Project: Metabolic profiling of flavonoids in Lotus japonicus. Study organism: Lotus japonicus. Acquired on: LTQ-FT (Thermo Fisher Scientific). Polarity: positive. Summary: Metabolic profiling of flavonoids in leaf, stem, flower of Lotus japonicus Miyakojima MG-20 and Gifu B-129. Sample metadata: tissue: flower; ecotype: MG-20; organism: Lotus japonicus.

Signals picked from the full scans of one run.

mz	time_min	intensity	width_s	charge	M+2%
361.0486	15.17	2.4e4	10	-	-
572.2148	15.20	9.1e4	12	2	-
250.2104	15.20	4.7e4	16	-	-
448.1594	15.21	6.1e4	10	2	-
295.2684	15.21	4.2e4	19	-	-
272.1924	15.21	3.7e4	33	-	-
320.5959	15.21	3.6e4	10	-	-
252.2179	15.23	6.1e4	18	-	-
321.0914	15.23	2.3e4	4	1	-
322.1018	15.24	5.6e4	6	2	-
424.1766	15.24	3.6e4	7	-	-
320.5974	15.26	6.9e4	6	-	-
320.5990	15.26	5.8e4	8	-	-
417.1323	15.26	5.1e4	6	-	-
961.2887	15.26	3.0e4	5	-	-
445.2002	15.27	4.8e4	6	2	-
453.1613	15.29	6.2e4	6	2	-
924.2883	15.29	2.4e4	6	-	-
387.0488	15.30	4.4e4	9	-	-
644.7018	15.30	4.2e4	15	-	-
629.1154	15.30	3.5e4	6	-	-
273.0955	15.33	4.3e4	8	-	-
383.1464	15.35	7.8e4	7	-	-
277.1041	15.35	2.8e4	12	-	-
401.2410	15.37	6.4e4	8	1	-
664.2327	15.37	3.2e4	9	1	-
669.1880	15.37	2.9e4	7	1	-
252.2179	15.40	5.7e4	7	-	-
250.2103	15.40	3.8e4	9	-	-
267.2370	15.43	2.4e4	44	-	-
523.2021	15.44	4.0e4	14	1	-
252.2179	15.46	6.0e4	4	-	-
299.0860	15.51	2.9e4	6	1	-
277.1041	15.54	5.6e4	6	-	-
295.1511	15.54	4.0e4	6	-	-
299.0861	15.56	3.3e4	5	1	-
291.1561	15.57	3.1e4	5	-	-
313.1383	15.60	2.7e4	8	-	-
300.1066	15.62	1.2e5	7	1	-
577.2244	15.62	1.0e5	8	1	-
295.1511	15.62	8.1e4	5	1	-
291.1563	15.62	4.4e4	6	-	-
435.6569	15.62	3.5e4	8	2	-
278.1246	15.62	3.3e4	10	-	-
272.1924	15.62	3.2e4	6	-	-
440.1783	15.62	2.9e4	7	-	-
550.2133	15.62	2.7e4	13	-	-
277.0929	15.62	2.4e4	4	-	-
252.2179	15.63	6.3e4	14	-	-
555.2424	15.63	5.8e4	8	1	-
574.2159	15.63	3.5e4	7	2	-
297.0981	15.63	3.2e4	9	2	-
572.2691	15.63	3.2e4	8	1	-
250.2104	15.65	4.0e4	17	-	-
299.0750	15.67	3.9e4	9	1	-
250.2104	15.81	3.7e4	6	-	-
295.1511	15.84	9.5e4	5	-	-
252.2179	15.84	6.2e4	5	-	-
812.9952	15.84	2.4e4	37	1	-
567.1996	15.87	5.6e4	10	1	-
278.1245	15.87	4.0e4	5	-	-
818.9867	15.89	2.4e4	40	-	-
555.2424	15.92	9.8e4	8	1	-
252.2179	15.92	6.5e4	9	-	-
781.2654	15.92	5.6e4	10	1	-
572.2690	15.92	2.5e4	8	1	-
577.2244	15.93	1.3e5	9	1	-
278.1246	15.93	4.8e4	7	1	-
316.0806	15.93	3.0e4	11	-	-
252.2179	16.05	6.7e4	4	-	-
348.1303	16.13	3.8e4	10	-	-
252.2179	16.14	6.7e4	29	-	-
267.2370	16.16	2.4e4	14	-	-
442.1937	16.19	2.9e4	10	1	-
272.1924	16.25	4.0e4	38	-	-
250.2104	16.27	3.9e4	6	-	-
250.2103	16.35	3.8e4	4	1	-
265.1404	16.36	3.0e4	4	-	-
814.9935	16.40	6.6e4	8	1	-
265.1404	16.41	1.4e5	3	-	-
816.9902	16.41	7.3e4	8	-	-
818.9876	16.41	3.5e4	7	1	31
267.0875	16.41	3.3e4	10	-	-
812.9962	16.41	2.6e4	8	1	-
303.1063	16.44	3.8e4	6	-	-
302.1224	16.44	3.5e4	7	-	-
538.1304	16.46	1.1e5	9	1	-
390.6411	16.46	8.6e4	18	-	-
266.1439	16.46	6.7e4	4	1	-
250.2105	16.46	4.7e4	18	-	-
398.6273	16.46	4.4e4	17	-	-
402.6245	16.46	4.3e4	16	-	-
403.6230	16.46	2.5e4	16	-	-
299.0752	16.47	3.4e4	7	-	-
522.6830	16.49	1.0e5	13	1	-
770.2931	16.49	3.7e4	10	-	-
258.6035	16.49	3.3e4	10	-	-
506.2063	16.49	2.8e4	9	-	-
524.2009	16.49	2.4e4	8	-	-
754.3079	16.49	2.3e4	11	-	-
